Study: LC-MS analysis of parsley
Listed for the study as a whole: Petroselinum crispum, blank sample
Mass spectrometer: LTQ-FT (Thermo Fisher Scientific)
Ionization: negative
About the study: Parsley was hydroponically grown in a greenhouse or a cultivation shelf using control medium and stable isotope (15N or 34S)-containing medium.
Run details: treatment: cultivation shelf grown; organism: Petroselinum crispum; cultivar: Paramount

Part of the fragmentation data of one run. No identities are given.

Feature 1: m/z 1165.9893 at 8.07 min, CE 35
1006.1667, int 100
750.4753, int 11
704.1461, int 5

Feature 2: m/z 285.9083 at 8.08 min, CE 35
268.2222, int 5
240.0010, int 100

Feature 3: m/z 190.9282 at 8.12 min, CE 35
146.8863, int 100

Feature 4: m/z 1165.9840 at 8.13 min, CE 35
1005.9414, int 100
906.1396, int 19
806.0362, int 11

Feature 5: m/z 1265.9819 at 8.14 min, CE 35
1211.3113, int 8
1106.0842, int 100
1006.0942, int 64

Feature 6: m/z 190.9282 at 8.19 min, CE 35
146.8679, int 100

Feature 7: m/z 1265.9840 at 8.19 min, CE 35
1230.6530, int 28
1116.0156, int 15
1106.2137, int 100

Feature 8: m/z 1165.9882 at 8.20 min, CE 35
1005.9774, int 100
906.0992, int 12
740.0806, int 19

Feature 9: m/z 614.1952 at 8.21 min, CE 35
605.2095, int 47
591.8299, int 18
591.2232, int 34
586.8389, int 30
570.6440, int 23
568.6323, int 21
567.8149, int 100
551.7169, int 53
545.7143, int 40
540.6987, int 32
398.4129, int 33

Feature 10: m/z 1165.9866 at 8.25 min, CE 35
1006.0770, int 100
380.1299, int 9

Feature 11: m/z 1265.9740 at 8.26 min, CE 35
1246.0333, int 24
1106.0872, int 100
1006.0737, int 28

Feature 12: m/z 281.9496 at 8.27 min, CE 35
235.9897, int 100

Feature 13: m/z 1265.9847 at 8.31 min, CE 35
1106.1479, int 100
1006.3553, int 14

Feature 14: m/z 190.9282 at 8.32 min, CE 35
146.9310, int 100

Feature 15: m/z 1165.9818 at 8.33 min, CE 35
1005.9620, int 100
946.3976, int 18
906.4744, int 26

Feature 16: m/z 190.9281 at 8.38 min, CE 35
146.9076, int 100

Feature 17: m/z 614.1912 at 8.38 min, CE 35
601.0064, int 89
598.8887, int 100
597.1169, int 61
593.6330, int 38
578.6466, int 94
571.2786, int 42
569.4852, int 29
566.6199, int 40
558.9788, int 77
537.0742, int 17
526.4858, int 30
495.8362, int 88

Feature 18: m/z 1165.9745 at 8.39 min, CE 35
1156.8107, int 12
1006.1365, int 100

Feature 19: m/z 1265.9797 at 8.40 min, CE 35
1105.9661, int 100
1006.1810, int 6
938.6509, int 7
906.2260, int 4

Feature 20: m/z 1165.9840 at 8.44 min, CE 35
1156.9524, int 7
1146.0466, int 16
1006.1670, int 100
906.1527, int 24

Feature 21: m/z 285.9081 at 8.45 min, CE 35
239.8104, int 100
212.2198, int 5

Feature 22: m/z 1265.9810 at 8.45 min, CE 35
1265.9988, int 5
1106.0190, int 100

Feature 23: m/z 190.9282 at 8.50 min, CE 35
146.9182, int 100

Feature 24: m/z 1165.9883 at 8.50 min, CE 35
1006.1279, int 100
469.9839, int 9

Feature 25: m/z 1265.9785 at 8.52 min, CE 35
1219.2482, int 15
1106.1260, int 100

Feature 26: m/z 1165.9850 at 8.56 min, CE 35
1006.5558, int 11
1005.9470, int 100
906.4005, int 6

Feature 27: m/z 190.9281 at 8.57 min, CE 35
146.8282, int 100

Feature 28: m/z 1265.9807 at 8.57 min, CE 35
1105.9675, int 100

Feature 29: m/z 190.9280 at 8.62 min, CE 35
146.9111, int 100

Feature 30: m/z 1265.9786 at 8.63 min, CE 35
1242.7438, int 8
1106.0366, int 100
1006.1589, int 7

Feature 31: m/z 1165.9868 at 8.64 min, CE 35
1095.5012, int 8
1006.0363, int 100

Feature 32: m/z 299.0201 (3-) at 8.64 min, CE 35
281.0981, int 6
253.0169, int 100

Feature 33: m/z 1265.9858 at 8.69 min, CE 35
1105.9950, int 100

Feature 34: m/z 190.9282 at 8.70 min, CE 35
146.8783, int 100

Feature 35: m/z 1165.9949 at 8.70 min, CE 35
1006.0234, int 100
906.0696, int 14

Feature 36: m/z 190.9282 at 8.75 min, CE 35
146.8185, int 100

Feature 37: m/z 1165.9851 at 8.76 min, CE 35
1120.1749, int 18
1005.9133, int 100

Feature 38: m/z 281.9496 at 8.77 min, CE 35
254.0026, int 7
235.9975, int 100

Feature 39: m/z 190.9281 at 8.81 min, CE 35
146.8237, int 100

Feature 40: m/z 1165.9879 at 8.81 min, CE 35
1099.2295, int 4
1005.9563, int 100
806.1268, int 12

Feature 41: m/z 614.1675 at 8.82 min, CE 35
597.8191, int 42
595.9041, int 24
568.0182, int 36
552.7922, int 75
524.6330, int 100
523.7692, int 16

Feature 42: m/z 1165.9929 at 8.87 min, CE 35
1006.1713, int 100
470.1384, int 15

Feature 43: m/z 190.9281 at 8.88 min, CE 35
146.9456, int 100

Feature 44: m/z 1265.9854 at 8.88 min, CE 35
1106.1355, int 100

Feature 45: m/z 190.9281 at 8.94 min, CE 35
146.8952, int 100

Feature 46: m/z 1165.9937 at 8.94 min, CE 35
1006.0654, int 100
906.3774, int 50

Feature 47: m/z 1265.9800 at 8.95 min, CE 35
1106.0940, int 100
1006.0009, int 7

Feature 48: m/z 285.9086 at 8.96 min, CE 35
242.1147, int 7
239.8983, int 100

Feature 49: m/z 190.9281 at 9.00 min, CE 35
146.9018, int 100

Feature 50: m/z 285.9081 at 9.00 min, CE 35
267.9417, int 8
239.9068, int 100

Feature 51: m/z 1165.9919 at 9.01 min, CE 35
1146.3865, int 23
1077.2925, int 20
1006.0969, int 100
1005.4952, int 19
906.1782, int 6
806.3818, int 14
749.2723, int 6

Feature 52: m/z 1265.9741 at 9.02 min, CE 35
1246.2649, int 10
1177.7012, int 6
1105.9407, int 100

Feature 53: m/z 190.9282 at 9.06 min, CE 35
146.8125, int 100

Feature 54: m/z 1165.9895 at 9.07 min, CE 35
1006.0214, int 100
906.1818, int 7

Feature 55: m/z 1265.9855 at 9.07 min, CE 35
1207.5914, int 10
1106.1277, int 100
1006.1963, int 11

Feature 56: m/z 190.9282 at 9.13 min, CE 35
146.9173, int 100

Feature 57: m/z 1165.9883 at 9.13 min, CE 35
1006.0864, int 100

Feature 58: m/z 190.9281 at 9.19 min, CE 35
146.8457, int 100

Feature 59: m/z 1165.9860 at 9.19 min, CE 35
1091.6880, int 8
1005.9910, int 100
906.3175, int 16

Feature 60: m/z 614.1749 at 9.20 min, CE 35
569.1530, int 91
568.3010, int 34
524.0828, int 38
500.9822, int 100
500.0949, int 82
498.9849, int 46
306.1155, int 77
